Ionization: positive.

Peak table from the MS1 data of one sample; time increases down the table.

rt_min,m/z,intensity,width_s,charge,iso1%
16.50,535.469,2.6e1,5,-,-
16.50,725.632,2.0e1,3,-,-
16.50,157.088,1.0e1,7,-,-
16.50,149.024,9.1e0,6,-,-
16.51,678.625,5.4e1,4,-,-
16.51,609.570,5.2e1,8,-,-
16.51,588.507,4.3e1,6,-,-
16.51,560.479,4.0e1,5,-,-
16.51,733.686,1.3e1,4,-,-
16.51,773.640,1.3e1,4,-,-
16.51,534.464,3.5e1,22,-,-
16.51,601.511,3.4e1,6,-,-
16.51,665.631,3.3e1,10,-,-
16.51,569.541,3.3e1,7,-,-
16.51,273.161,3.0e1,3,-,-
16.51,541.528,1.3e1,4,-,-
16.52,536.480,5.0e1,12,-,-
16.52,522.465,3.9e1,3,-,-
16.52,589.519,3.4e1,6,-,-
16.52,643.551,2.9e1,11,-,-
16.52,430.898,1.7e1,4,-,-
16.52,759.605,1.4e1,6,-,-
16.52,141.986,1.1e1,6,-,-
16.52,569.810,9.3e0,5,-,-
16.53,577.509,4.1e1,3,-,-
16.53,684.579,3.4e1,6,-,-
16.53,324.316,3.2e1,4,-,-
16.53,528.516,2.3e1,4,-,-
16.53,102.096,2.3e1,6,-,-
16.53,529.394,2.0e1,3,-,-
16.53,139.987,1.7e1,5,-,-
16.53,136.024,1.3e1,3,-,-
16.54,644.560,6.2e1,9,-,-
16.54,621.564,5.3e1,4,-,-
16.54,581.543,4.9e1,19,-,-
16.54,524.486,4.6e1,10,-,-
16.54,158.967,3.0e1,7,-,-
16.55,635.581,5.5e1,6,-,-
16.55,607.555,5.2e1,9,-,-
16.55,512.484,3.6e1,5,-,-
16.55,742.642,2.0e1,4,-,-
16.55,139.994,1.7e1,6,-,-
16.56,692.637,6.0e1,4,-,-
16.56,579.528,4.5e1,6,-,-
16.56,553.513,4.1e1,4,-,-
16.56,158.965,2.9e1,9,-,-
16.56,521.459,2.0e1,3,-,-
16.57,688.625,4.1e1,4,-,-
16.57,614.519,3.6e1,8,-,-
16.57,551.502,3.4e1,3,-,-
16.57,703.625,2.7e1,5,-,-
16.57,718.657,2.7e1,5,-,-
16.57,655.528,2.2e1,4,-,-
16.57,595.558,5.3e1,12,-,-
16.57,663.602,5.2e1,9,-,-
16.57,603.522,4.2e1,4,-,-
16.57,593.551,4.2e1,4,-,-
16.57,706.633,4.0e1,8,-,-
16.57,615.516,3.1e1,6,-,-
16.57,669.551,2.9e1,5,-,-
16.57,555.527,2.7e1,8,-,-
16.57,561.477,2.5e1,4,-,-
16.57,304.971,2.2e1,6,-,-
16.57,766.667,1.8e1,4,-,-
16.57,331.192,1.1e1,4,-,-
16.57,727.643,1.1e1,4,-,-
16.58,624.605,6.0e1,4,-,-
16.58,617.519,5.1e1,4,-,-
16.58,146.985,3.6e1,12,-,-
16.58,522.459,3.6e1,6,-,-
16.58,734.665,3.2e1,4,-,-
16.58,746.647,3.1e1,4,-,-
16.58,520.454,2.8e1,5,-,-
16.58,506.439,2.3e1,5,-,-
16.58,597.470,2.0e1,6,-,-
16.58,391.268,1.8e1,3,-,-
16.58,147.934,1.5e1,6,-,-
16.58,715.611,1.4e1,6,-,-
16.58,821.471,1.0e1,4,-,-
16.59,638.604,5.4e1,6,-,-
16.59,661.585,4.5e1,3,-,-
16.59,651.601,4.3e1,4,-,-
16.59,629.535,3.1e1,8,-,-
16.59,496.457,2.2e1,4,-,-
16.60,630.550,5.6e1,15,-,-
16.60,631.538,3.5e1,6,-,-
16.60,610.153,2.5e1,6,-,-
16.60,498.482,1.9e1,3,-,-
16.60,585.454,1.9e1,5,-,-
16.60,124.092,1.1e1,4,-,-
16.61,562.491,5.1e1,6,-,-
16.61,631.553,3.9e1,5,-,-
16.61,265.955,3.8e1,6,-,-
16.61,627.523,2.6e1,5,-,-
16.61,750.669,2.4e1,5,-,-
16.61,519.434,1.9e1,3,-,-
16.61,527.495,1.5e1,6,-,-
16.61,787.624,1.3e1,4,-,-
16.62,576.514,5.7e1,10,-,-
16.62,552.508,5.5e1,6,-,-
16.62,550.491,5.5e1,5,-,-
16.62,548.477,4.8e1,6,-,-
16.62,686.601,4.5e1,9,-,-
16.62,673.589,4.5e1,15,-,-
16.62,575.487,3.8e1,3,-,-
16.62,615.523,3.1e1,5,-,-
16.62,586.496,2.9e1,10,-,-
16.62,674.594,5.0e1,6,-,-
16.62,576.506,4.9e1,4,-,-
16.62,226.952,4.4e1,13,-,-
16.62,601.502,3.4e1,3,-,-
16.62,619.408,1.7e1,5,-,-
16.62,443.306,1.4e1,9,-,-
16.63,700.628,2.9e1,4,-,-
16.63,561.470,2.4e1,6,-,-
16.64,624.591,5.8e1,8,-,-
16.64,672.586,4.2e1,6,-,-
16.64,215.125,3.2e1,9,-,-
16.65,436.319,4.5e1,5,-,-
16.65,602.532,4.0e1,4,-,-
16.65,577.508,3.7e1,8,-,-
16.65,730.655,2.3e1,9,-,-
16.66,167.035,4.7e1,4,-,-
16.66,635.584,4.5e1,5,-,-
16.66,655.561,2.7e1,5,-,-
16.66,691.636,2.6e1,7,-,-
16.66,584.583,2.6e1,4,-,-
16.66,514.503,1.8e1,8,-,-
16.66,136.027,1.6e1,6,-,-
16.67,593.547,5.4e1,2,-,-
16.67,574.492,3.7e1,5,-,-
16.67,430.893,2.3e1,3,-,-
16.67,186.146,1.9e1,9,-,-
16.68,676.615,5.4e1,7,-,-
16.68,265.958,4.8e1,6,-,-
16.68,540.521,4.3e1,3,-,-
16.68,470.437,9.1e0,5,-,-
16.68,596.572,6.3e1,15,-,-
16.68,663.612,4.9e1,4,-,-
16.68,621.569,4.5e1,5,-,-
16.68,533.457,2.0e1,5,-,-
16.69,582.559,6.0e1,4,-,-
16.69,554.522,5.4e1,8,-,-
16.69,567.525,4.1e1,7,-,-
16.69,732.674,2.4e1,5,-,-
16.70,678.631,5.1e1,9,-,-
16.70,637.607,3.8e1,6,-,-
16.70,111.022,3.1e1,3,-,-
16.70,679.660,2.6e1,6,-,-
16.70,484.454,2.2e1,9,-,-
16.70,182.187,2.0e1,3,-,-
16.70,468.429,1.3e1,3,-,-
16.70,543.520,9.9e0,6,-,-
16.71,539.503,2.8e1,5,-,-
16.71,523.469,2.2e1,5,-,-
16.71,492.411,2.1e1,4,-,-
16.71,813.655,1.3e1,3,-,-
16.71,575.364,1.3e1,8,-,-
16.72,579.512,3.8e1,5,-,-
16.72,598.586,2.9e1,8,-,-
16.72,401.918,1.8e1,8,-,-
16.73,603.521,4.3e1,2,-,-
16.73,657.570,2.6e1,5,-,-
16.73,558.469,2.1e1,3,-,-
16.73,557.438,1.7e1,4,-,-
16.73,515.313,1.3e1,6,-,-
16.73,762.659,2.2e1,4,-,-
16.73,532.453,1.9e1,5,-,-
16.73,527.500,1.7e1,7,-,-
16.73,355.253,1.4e1,3,-,-
16.74,583.551,4.6e1,5,-,-
16.74,540.510,4.3e1,4,-,-
16.74,666.642,4.3e1,5,-,-
16.74,700.626,4.2e1,3,-,-
16.74,753.649,2.3e1,7,-,-
16.74,326.867,1.6e1,8,-,-
16.74,197.981,1.5e1,6,-,-
16.75,607.545,5.7e1,9,-,-
16.75,273.158,4.0e1,10,-,-
16.75,441.279,3.6e1,5,-,-
16.75,704.644,3.5e1,4,-,-
16.75,427.275,3.1e1,9,-,-
16.75,939.524,2.7e1,3,-,-
16.75,697.597,2.6e1,7,-,-
16.75,513.494,1.9e1,2,-,-
16.76,674.605,5.6e1,7,-,-
16.76,704.626,5.3e1,9,-,-
16.76,589.501,3.4e1,4,-,-
16.76,655.539,2.9e1,7,-,-
16.76,521.448,2.8e1,11,-,-
16.76,509.449,2.1e1,5,-,-
16.76,443.321,1.5e1,6,-,-
16.76,470.446,1.4e1,13,-,-
16.76,517.410,1.4e1,4,-,-
16.77,565.510,4.6e1,4,-,-
16.77,605.544,4.5e1,3,-,-
16.77,601.515,3.5e1,5,-,-
16.77,710.596,2.9e1,5,-,-
16.77,498.472,2.2e1,3,-,-
16.77,703.651,2.1e1,3,-,-
16.77,597.454,1.8e1,5,-,-
16.77,784.696,1.2e1,7,-,-
16.78,637.598,5.0e1,6,-,-
16.78,661.573,4.8e1,2,-,-
16.78,657.557,4.6e1,7,-,-
16.78,599.515,2.8e1,4,-,-
16.78,523.460,2.3e1,4,-,-
16.78,559.465,2.2e1,6,-,-
16.78,733.614,2.2e1,5,-,-
16.78,613.502,2.1e1,3,-,-
16.78,514.493,1.8e1,5,-,-
16.78,681.659,1.8e1,4,-,-
16.79,672.588,4.6e1,6,-,-
16.79,562.491,4.3e1,5,-,-
16.79,510.464,3.7e1,11,-,-
16.79,726.637,3.0e1,3,-,-
16.79,229.139,2.5e1,4,-,-
16.79,593.535,5.5e1,4,-,-
16.79,554.533,5.5e1,7,-,-
16.79,624.592,5.3e1,4,-,-
16.79,541.092,4.6e1,8,-,-
16.79,158.966,4.3e1,12,-,-
16.79,588.506,4.3e1,3,-,-
16.79,603.520,4.2e1,9,-,-
16.79,684.597,3.9e1,12,-,-
16.79,563.502,3.8e1,5,-,-
16.80,762.626,2.2e1,4,-,-
16.80,569.438,1.4e1,4,-,-
16.80,136.029,1.4e1,4,-,-
16.81,630.552,5.2e1,5,-,-
16.81,265.954,5.0e1,3,-,-
16.81,631.544,4.8e1,4,-,-
16.81,617.534,4.6e1,10,-,-
16.81,522.466,4.0e1,16,-,-
16.81,615.507,3.7e1,5,-,-
16.81,600.507,3.3e1,7,-,-
16.81,587.483,3.3e1,10,-,-
16.81,669.551,2.7e1,6,-,-
16.81,304.972,2.4e1,4,-,-
16.82,577.511,4.4e1,5,-,-
16.82,215.127,3.0e1,6,-,-
16.82,627.516,2.4e1,4,-,-
16.82,217.105,1.6e1,4,-,-
16.82,170.101,1.3e1,9,-,-
16.82,622.388,1.1e1,2,-,-
16.83,635.573,5.9e1,9,-,-
16.83,536.480,4.8e1,6,-,-
16.83,540.517,4.5e1,7,-,-
16.83,697.588,2.6e1,11,-,-
16.83,338.322,2.4e1,5,-,-
16.84,629.522,4.4e1,6,-,-
16.84,710.626,3.4e1,3,-,-
16.84,689.611,2.8e1,6,-,-
16.84,720.687,2.5e1,4,-,-
16.84,779.724,1.4e1,4,-,-
16.84,565.521,4.6e1,5,-,-
16.84,273.165,3.8e1,4,-,-
16.84,259.143,1.6e1,5,-,-
16.85,538.499,5.9e1,12,-,-
16.85,226.949,5.7e1,7,-,-
16.85,265.958,5.7e1,4,-,-
16.85,602.526,5.6e1,8,-,-
16.85,621.565,5.5e1,10,-,-
16.85,658.578,5.2e1,4,-,-
16.85,526.495,4.3e1,8,-,-
16.85,716.644,4.3e1,5,-,-
16.85,647.583,4.1e1,5,-,-
16.85,229.134,3.5e1,4,-,-
16.85,641.546,3.4e1,7,-,-
16.85,482.436,2.5e1,3,-,-
16.85,739.628,2.1e1,3,-,-
16.85,766.681,2.0e1,3,-,-
16.85,428.270,1.6e1,4,-,-
16.85,489.395,1.0e1,6,-,-
16.86,676.616,6.0e1,6,1,57
16.86,672.574,5.4e1,4,-,-
16.86,567.535,5.2e1,6,-,-
16.86,589.510,3.6e1,7,-,-
16.86,535.466,2.8e1,6,-,-
16.86,494.428,2.0e1,3,-,-
16.86,518.452,1.6e1,3,-,-
16.87,642.549,4.4e1,14,-,-
16.87,441.285,3.0e1,3,-,-
16.87,743.666,1.6e1,6,-,-
16.87,443.313,1.2e1,4,-,-
16.88,619.552,5.2e1,16,-,-
16.88,605.533,5.0e1,11,-,-
16.88,666.638,4.1e1,3,-,-
16.88,746.645,3.1e1,6,-,-
16.88,304.966,3.0e1,6,-,-
16.88,611.590,3.0e1,12,-,-
16.88,787.638,2.2e1,6,-,-
16.88,557.443,2.0e1,4,-,-
16.88,545.450,1.9e1,6,-,-
16.88,821.480,1.6e1,5,-,-
16.88,765.429,1.0e1,4,-,-
16.89,702.634,5.0e1,5,-,-
16.89,565.511,4.3e1,4,-,-
16.89,514.502,1.4e1,4,-,-
16.89,504.423,1.2e1,7,-,-
16.90,688.622,4.9e1,5,-,-
16.90,679.644,3.2e1,6,-,-
16.90,730.635,2.9e1,4,-,-
16.90,723.673,2.4e1,4,-,-
16.90,102.096,2.3e1,8,-,-
16.90,506.430,2.2e1,7,-,-
16.90,547.472,2.2e1,5,-,-
16.90,487.330,1.9e1,4,-,-
16.90,739.657,1.3e1,4,-,-
16.90,536.477,5.0e1,8,-,-
16.90,688.611,4.8e1,6,-,-
16.90,579.534,4.5e1,6,-,-
16.90,700.624,4.4e1,6,-,-
16.90,129.992,3.9e1,35,-,-
16.90,670.572,3.8e1,11,-,-
16.90,401.910,2.2e1,4,-,-
16.91,554.521,5.7e1,8,-,-
16.91,672.585,5.0e1,7,-,-
16.91,520.441,3.1e1,6,-,-
16.91,639.621,2.9e1,6,-,-
16.91,555.532,2.4e1,6,-,-
16.91,747.660,2.0e1,6,-,-
16.91,778.665,1.5e1,5,-,-
16.92,630.541,5.9e1,4,-,-
16.92,628.535,4.7e1,10,-,-
16.92,696.619,4.5e1,6,-,-
16.92,601.501,3.7e1,4,-,-
16.92,700.611,3.3e1,5,-,-
16.92,573.476,2.7e1,7,-,-
16.92,518.424,2.2e1,4,-,-
16.92,147.935,1.2e1,5,-,-
16.93,704.652,4.3e1,10,-,-
16.93,684.585,3.6e1,7,-,-
16.93,572.487,2.3e1,4,-,-
16.93,506.451,2.2e1,4,-,-
16.93,430.888,2.2e1,5,-,-
16.93,519.427,1.5e1,5,-,-
16.94,226.952,5.8e1,6,-,-
16.94,591.526,5.1e1,5,-,-
16.94,593.548,4.9e1,8,-,-
16.94,637.603,4.6e1,9,-,-
16.94,603.512,4.5e1,5,-,-
16.94,673.576,4.2e1,5,-,-
16.94,599.487,4.0e1,5,-,-
16.94,563.491,3.8e1,6,-,-
16.94,567.535,3.8e1,4,-,-
16.94,549.474,3.5e1,15,-,-
16.94,586.497,3.4e1,11,-,-
16.94,469.907,2.0e1,5,-,-
16.94,717.641,2.0e1,5,-,-
16.94,764.672,1.7e1,6,-,-
16.94,476.390,9.1e0,3,-,-
16.95,538.498,5.8e1,4,-,-
16.95,686.603,4.7e1,7,-,-
16.95,512.490,3.9e1,4,-,-
16.95,691.637,3.0e1,3,-,-
16.95,545.460,2.1e1,4,-,-
16.95,533.440,2.1e1,3,-,-
16.95,124.091,1.5e1,5,-,-
16.95,638.612,5.7e1,9,-,-
16.95,588.503,4.8e1,5,-,-
16.95,614.509,4.3e1,3,-,-
16.95,553.513,3.8e1,6,-,-
16.95,655.543,3.0e1,6,-,-
16.95,182.190,2.6e1,4,-,-
16.95,498.468,2.5e1,4,-,-
16.95,186.149,2.1e1,7,-,-
16.95,543.430,1.7e1,4,-,-
16.95,170.094,1.4e1,5,-,-
16.96,952.507,4.7e1,4,-,-
16.96,537.479,3.5e1,10,-,-
16.96,215.124,3.1e1,8,-,-
16.96,549.486,3.0e1,4,-,-
16.96,525.499,2.2e1,3,-,-
16.96,217.102,1.4e1,5,-,-
16.97,552.513,6.0e1,4,-,-
16.97,680.658,3.9e1,4,-,-
16.98,551.500,3.2e1,8,-,-
16.98,709.607,2.5e1,5,-,-
16.98,714.641,2.4e1,3,-,-
16.99,697.613,5.8e1,4,-,-
16.99,615.503,3.6e1,4,-,-
16.99,581.541,3.6e1,9,-,-
16.99,975.496,3.1e1,5,-,-
16.99,1022.565,1.3e1,5,-,-
17.00,144.989,4.6e1,3,-,-
17.00,698.615,4.4e1,4,-,-
17.00,975.478,3.4e1,5,-,-
17.00,193.156,3.2e1,3,-,-
17.00,175.150,2.5e1,3,-,-
17.00,518.437,1.9e1,5,-,-
17.01,698.603,4.7e1,7,-,-
17.01,303.295,4.1e1,4,-,-
17.01,515.367,1.4e1,5,-,-
17.01,251.178,5.5e1,4,-,-
17.01,528.524,2.0e1,3,-,-
17.01,570.448,1.7e1,5,-,-
17.02,664.629,5.8e1,6,1,54
17.02,854.408,5.4e1,8,-,-
17.03,562.498,5.6e1,28,1,58
